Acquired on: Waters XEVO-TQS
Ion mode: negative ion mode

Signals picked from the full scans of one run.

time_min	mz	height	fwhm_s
6.12	296.531	4.1e7	8
6.12	298.836	3.9e7	8
6.12	298.772	3.9e7	8
6.12	299.220	3.7e7	8
6.12	299.028	3.7e7	8
6.12	299.284	3.6e7	8
6.12	299.092	3.5e7	8
6.12	298.900	3.5e7	8
6.12	299.156	3.5e7	8
6.12	299.348	3.3e7	8
6.12	298.964	3.3e7	8
6.12	299.412	2.9e7	8
6.12	299.540	2.8e7	8
6.12	299.476	2.8e7	8
6.12	296.467	1.9e7	8
6.12	299.669	1.8e7	8
6.15	135.863	3.7e7	73
6.15	136.119	3.6e7	63
6.15	135.671	3.5e7	49
6.15	136.311	2.7e7	75
6.19	135.927	4.4e7	57
6.19	135.799	3.9e7	77
6.19	135.991	3.9e7	75
6.19	136.055	3.8e7	75
6.19	136.183	3.5e7	77
6.19	135.607	3.1e7	67
6.19	135.543	3.0e7	39
6.19	136.247	2.9e7	75
6.19	135.479	2.1e7	49
6.19	323.296	1.4e7	18
6.25	323.168	1.5e7	12
6.29	322.976	1.8e7	16
6.29	322.912	1.5e7	18
6.29	323.232	1.4e7	20
6.32	310.938	1.3e8	24
6.32	310.874	1.3e8	22
6.32	310.810	1.3e8	24
6.32	310.746	1.3e8	20
6.32	310.682	1.3e8	18
6.32	311.002	1.3e8	24
